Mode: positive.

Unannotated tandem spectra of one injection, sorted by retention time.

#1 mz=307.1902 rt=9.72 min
134.9950 3
145.0086 2
153.0000 2
155.0066 4
167.9984 2
261.9067 3
283.1679 3
294.1749 2
305.1592 100
305.2089 3

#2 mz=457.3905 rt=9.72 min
118.9954 15
121.0139 47
137.0097 100
153.0033 60
155.0198 44
171.0136 86
223.1179 52
224.1161 16
239.1117 25
391.3044 43

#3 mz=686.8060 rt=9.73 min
109.0969 8
137.0532 7
175.1293 8
191.0669 8
305.8755 9
351.2213 10
683.4886 15
684.4626 42
684.9668 39
686.8026 100

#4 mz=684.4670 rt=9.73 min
115.9630 63
117.0930 88
283.2585 88
314.2022 94
383.2636 78
608.8448 65
642.8434 100
681.3965 92
681.5348 71
682.6354 80

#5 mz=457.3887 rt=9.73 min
121.0128 56
137.0103 57
153.0032 100
155.0179 46
171.0139 28
223.1197 31
239.1163 21
391.2995 23
455.3336 31
457.3942 21

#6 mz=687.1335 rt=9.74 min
186.1229 6
273.1857 7
331.2326 5
371.2453 8
684.4609 15
684.9594 19
685.1520 6
685.4096 6
685.4848 9
687.1373 100

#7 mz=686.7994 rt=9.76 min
81.0304 9
273.1844 8
302.2072 7
305.8712 6
331.2314 7
371.2461 6
409.2688 7
684.4617 46
684.9647 12
686.8012 100

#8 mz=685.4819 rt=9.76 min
117.0895 100
244.1647 65
267.1742 75
293.1916 52
302.2109 48
447.2855 69
668.1197 65
682.5297 65
683.5286 64
683.5596 51

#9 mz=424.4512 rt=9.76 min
85.0641 7
88.0763 7
149.0431 14
179.0624 6
238.1153 6
240.2840 8
354.1003 8
365.2307 7
422.2096 12
424.4534 100

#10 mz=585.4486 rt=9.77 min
93.0275 4
170.0480 4
171.0225 4
205.0926 4
582.3183 6
583.3115 5
583.3885 5
583.4078 5
583.4351 5
585.4480 100

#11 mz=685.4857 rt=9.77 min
155.0786 44
175.1382 45
206.1453 46
233.1769 45
247.8319 63
267.1720 45
327.7035 40
351.1089 47
485.3112 55
685.4911 100

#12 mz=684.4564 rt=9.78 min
81.0303 21
123.0429 20
157.1204 19
389.2417 19
441.2280 20
466.3016 19
496.3278 19
679.4572 20
681.4749 20
684.4565 100

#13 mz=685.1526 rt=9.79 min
117.0875 96
186.1216 91
248.1673 48
325.2163 76
496.3366 85
612.4059 48
641.4379 100
682.4792 100
683.5230 79
685.1513 51

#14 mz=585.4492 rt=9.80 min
118.9710 1
179.0731 1
267.1170 1
355.1949 1
529.3793 2
530.0582 1
562.1537 1
581.3063 1
583.3000 2
585.4504 100

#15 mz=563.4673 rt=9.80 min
181.0486 16
209.1158 90
210.1197 16
237.1130 100
238.1165 17
293.1752 30
310.3086 16
508.4098 19
560.5244 13
563.4667 47

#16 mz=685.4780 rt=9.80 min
175.1325 74
224.1070 64
244.1647 72
248.1670 71
302.2058 58
310.2854 70
311.2956 81
344.9052 100
429.2842 65
496.8210 96

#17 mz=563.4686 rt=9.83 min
209.1175 81
237.1136 72
238.1168 15
239.1197 15
282.2787 21
293.1727 79
507.4030 31
561.3082 18
561.4037 23
563.4667 100

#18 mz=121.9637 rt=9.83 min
98.9498 2
104.0463 2
121.9658 100

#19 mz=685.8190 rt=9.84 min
186.1210 100
247.8305 72
302.2081 67
305.1377 76
313.2063 72
331.2331 62
505.3406 87
563.3812 59
682.4766 85
683.5173 61

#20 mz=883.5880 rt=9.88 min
217.0944 12
227.1961 13
229.1487 15
309.2805 27
848.5601 13
879.5508 18
880.6284 19
881.1151 15
881.6202 31
883.5876 100

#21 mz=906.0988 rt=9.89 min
80.9465 18
577.5499 14
826.5371 18
827.0458 19
827.0846 21
827.5513 20
834.5790 13
903.1129 15
903.6195 21
906.1015 100

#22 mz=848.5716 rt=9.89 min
283.2613 19
310.2697 15
665.9496 12
844.6032 17
845.0857 22
845.6097 15
846.5388 19
846.6086 13
847.0537 14
848.5633 100

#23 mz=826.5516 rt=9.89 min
236.1917 11
267.2099 11
279.0964 13
283.2626 24
822.5610 23
824.3333 15
824.4948 16
824.5471 28
825.0325 26
826.5512 100

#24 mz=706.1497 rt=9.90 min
255.1283 8
293.2173 8
309.2658 9
340.1810 9
438.2940 9
447.2946 11
703.5380 9
703.8224 9
704.4883 10
706.1544 100

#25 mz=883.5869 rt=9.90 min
103.0421 8
309.2771 16
777.5370 8
793.9616 8
804.5449 13
864.0853 8
880.5352 17
881.1104 14
881.5723 13
883.5847 100

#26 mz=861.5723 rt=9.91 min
161.0211 13
307.6998 16
309.2831 31
310.2899 11
436.1128 12
857.6980 16
859.0906 34
859.5969 31
859.7129 19
861.5762 100

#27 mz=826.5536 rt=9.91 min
243.1831 12
252.1295 8
270.0804 7
309.2783 15
411.0362 8
627.0554 8
823.0563 20
824.0818 11
824.5468 19
826.5485 100

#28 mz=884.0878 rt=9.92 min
309.2820 12
349.1895 6
805.0450 11
852.0679 10
872.8574 8
880.5835 15
881.0968 32
881.5870 22
882.1140 11
884.0886 100

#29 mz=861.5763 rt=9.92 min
309.2812 19
339.2351 6
570.0684 7
858.0811 11
858.5868 7
859.0681 8
859.1114 14
859.1772 8
859.5942 19
861.5795 100

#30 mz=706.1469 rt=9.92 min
186.1200 10
247.1564 10
525.2443 12
699.8888 14
703.3549 11
703.4553 20
703.5002 19
703.9736 14
704.5593 15
706.1499 100
